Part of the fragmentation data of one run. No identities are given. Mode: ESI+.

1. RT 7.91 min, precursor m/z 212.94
strong (>30%): 72.73 169.01 170.01 212.88
medium (5-30%): 52.30 70.73 71.72 73.72 86.62 87.57 87.61 99.47 117.32 140.16 147.12 150.13 154.09 155.07 158.05 168.00 178.48 179.87 194.89 197.89

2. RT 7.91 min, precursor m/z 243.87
strong (>30%): 70.73 86.62 147.13
medium (5-30%): 70.80 71.72 72.72 84.58 101.46 105.43 120.32 125.23 128.22 130.23 133.21 140.15 155.07 157.08 170.99 179.98 200.41 206.87 214.89 217.36 222.87 241.83

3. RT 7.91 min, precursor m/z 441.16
strong (>30%): 70.73 243.87
medium (5-30%): 72.72 84.58 84.62 86.62 91.53 130.22 136.20 147.13 169.07 196.95 216.89 226.86
weak (<5%): 102.44 110.39 120.32

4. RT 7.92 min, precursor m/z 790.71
strong (>30%): 70.73 557.98 559.00
medium (5-30%): 84.58 86.62 98.48 126.25 130.22 141.20 147.13 155.13 183.02 199.95 227.89 243.87 308.06 325.12 409.81
weak (<5%): 71.72 167.06 229.86 247.87 560.03 790.71

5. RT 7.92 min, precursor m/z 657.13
strong (>30%): 70.73 243.87
medium (5-30%): 72.73 86.62 130.22 147.13 169.07 185.03 196.95 212.94 244.87 310.08 441.16
weak (<5%): 409.85

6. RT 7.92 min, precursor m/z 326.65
strong (>30%): 70.73 72.73
medium (5-30%): 55.84 84.58 86.62 130.22 147.13 169.07 185.03
weak (<5%): 243.87

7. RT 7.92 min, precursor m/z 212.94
strong (>30%): 72.72 169.01 212.88
medium (5-30%): 55.84 71.72 84.62 86.62 110.38 128.23 130.23 131.20 140.77 141.15 155.07 167.00 170.01 173.02 212.86
weak (<5%): 127.43 134.49

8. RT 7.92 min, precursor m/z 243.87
strong (>30%): 70.73 72.73
medium (5-30%): 55.85 68.68 70.75 71.72 84.58 85.58 86.62 101.47 115.37 116.32 122.22 125.31 129.25 130.22 147.13 148.13 175.00 180.91 196.95 208.90 217.88 225.85
weak (<5%): 228.84

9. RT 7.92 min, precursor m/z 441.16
strong (>30%): 70.73 243.87
medium (5-30%): 72.73 84.58 86.62 130.22 147.13 169.07 196.95 216.89 244.87
weak (<5%): 84.62 110.39 136.20

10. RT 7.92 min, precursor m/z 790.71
strong (>30%): 70.73 557.98
medium (5-30%): 84.58 86.62 98.48 126.25 130.22 141.19 147.13 155.13 167.06 183.02 199.95 227.89 308.06 559.00
weak (<5%): 182.98 325.12 790.71

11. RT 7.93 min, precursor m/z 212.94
strong (>30%): 72.73 86.62 87.61 167.01 169.01 212.88
medium (5-30%): 70.73 90.53 110.41 111.37 115.34 116.32 117.33 131.15 143.14 144.14 146.12 151.00 154.53 155.07 165.00 168.01 170.01 171.01 212.86
weak (<5%): 212.66

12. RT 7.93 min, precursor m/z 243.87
strong (>30%): 70.73 72.73
medium (5-30%): 55.84 56.76 56.83 68.73 75.63 84.58 86.62 95.50 97.48 114.38 130.22 136.13 147.13 175.47 185.90 190.93 194.88 200.41 213.86 217.89 225.87 226.86 232.36
weak (<5%): 156.06 189.90

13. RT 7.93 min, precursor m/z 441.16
strong (>30%): 70.73 243.87
medium (5-30%): 71.72 84.58 86.62 130.22 136.20 147.13 169.07 196.95 216.89 244.87
weak (<5%): 72.73

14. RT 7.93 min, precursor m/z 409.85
strong (>30%): 70.73 72.73 86.62 214.91
medium (5-30%): 56.83 71.72 84.58 84.62 87.61 102.44 110.39 141.23 169.07 180.98 185.03 196.95 212.94 242.88 243.87 261.89 298.00
weak (<5%): 70.69 116.34 147.17 262.89

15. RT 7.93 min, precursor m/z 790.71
strong (>30%): 70.73 86.62 557.98
medium (5-30%): 74.69 98.48 126.25 130.22 141.20 147.13 155.13 183.02 199.95 227.89 308.06 559.00
weak (<5%): 87.57 167.06 771.03

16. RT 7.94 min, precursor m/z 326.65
strong (>30%): 70.73 72.73 86.62
medium (5-30%): 55.84 71.72 84.58 130.22 147.13 169.07 185.03 212.94 226.86 243.87
weak (<5%): 196.95

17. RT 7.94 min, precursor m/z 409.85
strong (>30%): 70.73 86.62
medium (5-30%): 72.73 84.62 102.44 153.12 169.07 180.98 185.03 196.95 212.94 214.91 242.87 261.89 298.00
weak (<5%): 55.84 56.83 71.72 87.61 110.39 120.32 359.33 361.35

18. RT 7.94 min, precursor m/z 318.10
strong (>30%): 70.73
medium (5-30%): 69.74 72.72 84.59 84.62 86.62 102.44 110.39 150.62
weak (<5%): 73.72 83.61 95.50 111.39

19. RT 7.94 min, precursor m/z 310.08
strong (>30%): 70.73
medium (5-30%): 56.83 57.83 74.65 84.62 86.62 92.52 93.51 101.40 104.42 110.39 115.34 115.37 120.32 150.62 151.07 174.99 175.49 192.91 197.95 206.89 250.86 270.88 300.00
weak (<5%): 158.09 185.02 203.92 226.87

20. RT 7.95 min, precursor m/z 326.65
strong (>30%): 70.73 72.73 86.62
medium (5-30%): 55.84 71.72 84.58 130.22 147.13 169.07 185.03 212.94 226.86 243.87
weak (<5%): 196.95

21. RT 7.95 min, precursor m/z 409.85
strong (>30%): 70.73 86.62
medium (5-30%): 56.83 69.74 71.72 72.73 73.72 84.58 84.62 87.61 102.44 138.14 139.19 153.12 167.06 169.07 185.03 196.95 198.92 198.96 212.94 214.91 243.87 298.01 310.08
weak (<5%): 110.39 129.28 130.25

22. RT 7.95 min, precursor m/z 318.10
strong (>30%): 70.73 86.62
medium (5-30%): 57.83 71.72 72.73 81.60 84.58 84.62 102.46 110.39 115.37 129.28 130.22 136.20 168.02
weak (<5%): 54.83 55.85 140.13 158.07 168.01 183.97 256.85

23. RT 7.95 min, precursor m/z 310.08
strong (>30%): 70.73
medium (5-30%): 55.85 56.83 61.75 72.69 72.73 84.58 85.58 100.47 104.42 115.37 120.32 130.22 134.18 136.70 147.13 150.62 166.03 167.06 172.05 174.50 174.96 184.99 194.94 202.92 239.88 243.92 250.87

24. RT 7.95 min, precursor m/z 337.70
strong (>30%): 70.73 72.73 86.62
medium (5-30%): 55.84 57.83 71.72 73.72 84.58 87.61 110.39 120.32 130.22 138.17 140.17 150.09 169.07 236.87 243.87 334.16
weak (<5%): 84.62

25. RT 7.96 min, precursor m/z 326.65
strong (>30%): 70.73 72.73 86.62
medium (5-30%): 55.84 71.72 84.58 130.22 147.13 169.07 185.03 212.94 226.86 243.87

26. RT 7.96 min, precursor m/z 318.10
strong (>30%): 70.73
medium (5-30%): 55.84 56.83 69.74 71.72 72.72 86.62 116.34 120.32 129.28 130.22 167.03
weak (<5%): 74.65 87.61

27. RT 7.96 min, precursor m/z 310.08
strong (>30%): 70.73
medium (5-30%): 72.73 84.58 84.62 86.62 110.39 120.32 129.28 130.22 130.26 142.18 150.62 156.61 166.03 166.53 174.99 185.95 186.03 194.94 202.92 212.83 216.85 226.85 229.85 230.40 248.85 250.86 264.85

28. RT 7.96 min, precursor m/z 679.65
strong (>30%): 679.65
medium (5-30%): 70.73 403.78
weak (<5%): 71.72 72.73 84.58 86.62 98.48 120.32 136.20 185.03 190.96 196.95 216.90 225.87 236.86 243.87 244.87 252.89 304.04 350.28 404.79 417.86 450.29 529.45 548.83 662.20 679.61

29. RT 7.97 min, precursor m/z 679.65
strong (>30%): 679.65
medium (5-30%): 70.73 120.32 403.78
weak (<5%): 72.73 86.62 115.37 126.25 138.17 185.03 186.97 216.90 225.88 236.87 243.87 244.87 252.89 304.05 350.28 404.79 417.86 431.03 450.29 529.45 548.83 633.56 662.20 679.61

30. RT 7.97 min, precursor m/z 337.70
strong (>30%): 70.73 72.73 86.62
medium (5-30%): 55.84 71.72 84.58 87.61 110.39 120.32 130.22 138.17 147.13 169.07 185.03 236.87 334.16
weak (<5%): 57.83 101.46 168.99 243.87

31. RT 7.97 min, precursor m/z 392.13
strong (>30%): 70.73 86.62 130.22
medium (5-30%): 56.83 69.74 70.69 72.72 74.69 84.58 87.57 96.51 98.48 102.44 126.25 141.19 147.13 155.13 169.97 182.98 183.02 194.94 199.95 210.93 247.87
weak (<5%): 98.44 167.06 227.89

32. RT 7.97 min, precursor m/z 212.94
strong (>30%): 70.73 71.72 86.62
medium (5-30%): 72.72 81.61 87.61 98.48 99.47 114.38 128.27 138.24 139.24 154.09 155.08 156.16 167.07 169.01 183.02 184.02 185.02 197.90 212.88 212.93
weak (<5%): 115.38 144.16 146.63 170.01

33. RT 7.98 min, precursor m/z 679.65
strong (>30%): 679.65
medium (5-30%): 70.73 120.32 403.78
weak (<5%): 72.73 84.58 86.62 115.37 126.25 138.16 147.13 190.96 216.90 236.87 243.87 244.87 290.93 304.04 334.16 350.28 404.79 417.86 450.29 529.45 548.83 633.56 662.20 679.62

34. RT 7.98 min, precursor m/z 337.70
strong (>30%): 70.73 72.73 86.62
medium (5-30%): 55.84 56.83 57.83 71.72 84.58 87.61 120.32 130.22 131.21 138.17 141.20 147.13 185.03 236.87 265.86 334.16
weak (<5%): 98.48 169.06 210.93 216.90 243.87

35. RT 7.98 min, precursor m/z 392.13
strong (>30%): 70.73 84.58 86.62
medium (5-30%): 56.83 69.74 72.73 74.69 96.52 98.48 126.25 130.22 141.20 147.13 155.13 182.98 183.02 194.94 199.95 210.93 247.86
weak (<5%): 71.72 87.57 98.44 167.06 200.95

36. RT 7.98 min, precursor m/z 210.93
strong (>30%): 70.73 86.62 98.48 183.02 210.93
medium (5-30%): 114.38 138.24 154.09 155.16
weak (<5%): 71.72 127.28

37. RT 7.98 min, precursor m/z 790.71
strong (>30%): 70.73 86.62 557.98
medium (5-30%): 98.48 126.25 130.22 141.19 147.13 155.13 182.98 183.02 199.95 210.93 227.89 308.06 559.00 771.03
weak (<5%): 167.06 169.97 247.87 325.12 373.42 409.81 560.03 790.71

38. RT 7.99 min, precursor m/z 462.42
strong (>30%): 70.73 228.91
medium (5-30%): 74.69 157.09 204.90 229.91
weak (<5%): 56.83 61.75

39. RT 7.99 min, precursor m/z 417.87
strong (>30%): 70.73 127.28 155.09
medium (5-30%): 86.62 116.34 120.32 156.09 216.91 273.92 301.99
weak (<5%): 128.27

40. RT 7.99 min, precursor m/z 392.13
strong (>30%): 70.73 86.62
medium (5-30%): 56.83 69.74 74.69 84.58 87.57 98.44 98.48 126.25 130.22 141.20 147.13 155.13 182.98 183.02 194.94 199.95 210.93 247.87
weak (<5%): 72.73 101.46 167.06 169.97

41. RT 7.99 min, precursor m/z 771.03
strong (>30%): 70.73 705.24 771.03
medium (5-30%): 56.83 72.73 84.62 101.42 138.17 147.17 166.00 183.93 211.84 216.90 243.91 280.89 345.16 373.35 706.27
weak (<5%): 71.72 120.32 129.28 193.88 275.82 428.95

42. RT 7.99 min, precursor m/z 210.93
strong (>30%): 70.73 86.62 98.48 183.02 210.93
medium (5-30%): 114.38 138.24 154.09 155.16
weak (<5%): 184.02

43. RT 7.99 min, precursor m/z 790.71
strong (>30%): 70.73 557.98
medium (5-30%): 86.62 98.48 126.25 130.22 147.13 155.13 169.97 183.02 199.95 227.89 308.06 559.00 790.71
weak (<5%): 141.20 210.93 247.87 560.03

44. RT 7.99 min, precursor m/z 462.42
strong (>30%): 70.73 228.91
medium (5-30%): 56.83 61.75 74.69 104.42 157.09 204.90 229.91
weak (<5%): 112.38

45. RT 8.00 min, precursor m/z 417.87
strong (>30%): 70.73 127.28 155.09
medium (5-30%): 116.34 120.32 216.91 301.99
weak (<5%): 156.09

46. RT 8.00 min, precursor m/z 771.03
strong (>30%): 70.73 771.03
medium (5-30%): 56.83 84.62 101.42 120.32 129.28 130.25 138.17 147.17 166.00 183.93 193.87 211.84 243.91 280.89 373.35 493.79 705.24 706.27
weak (<5%): 71.72 275.82 345.16

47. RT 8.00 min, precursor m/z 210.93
strong (>30%): 70.73 86.62 98.48 183.02 210.93
medium (5-30%): 69.74 114.38 138.24 154.09 155.16 184.02
weak (<5%): 127.28

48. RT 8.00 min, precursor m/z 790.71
strong (>30%): 70.73 86.62 557.98
medium (5-30%): 98.48 126.25 130.22 141.20 147.13 155.13 182.98 183.02 199.95 227.89 247.87 308.06 325.12 559.00 560.03
weak (<5%): 74.69 169.97 194.94 210.92 229.86 640.72

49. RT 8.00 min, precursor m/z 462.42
strong (>30%): 70.73 228.91
medium (5-30%): 56.83 74.69 157.09 204.90 229.91
weak (<5%): 71.72 232.84

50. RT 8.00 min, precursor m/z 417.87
strong (>30%): 70.73 127.28 155.09
medium (5-30%): 116.34 120.32 156.09 216.91 301.99

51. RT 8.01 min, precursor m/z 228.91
strong (>30%): 70.73 86.62
medium (5-30%): 57.83 69.74 70.69 72.73 82.57 83.62 84.59 91.54 106.42 116.34 130.23 130.25 147.14 153.12 154.03 155.07 157.09 161.02 168.02 181.95 184.95 190.93 211.88 216.86 217.89 226.81

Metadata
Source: Pseudomonas aeruginosa
Acquired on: timsTOF Pro
Method: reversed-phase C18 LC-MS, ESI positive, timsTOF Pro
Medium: LB medium
Extract: methanol
Material: bacterial cell pellet
Time: grown to OD600 about 2
Strain: isolate MHH16050
Study: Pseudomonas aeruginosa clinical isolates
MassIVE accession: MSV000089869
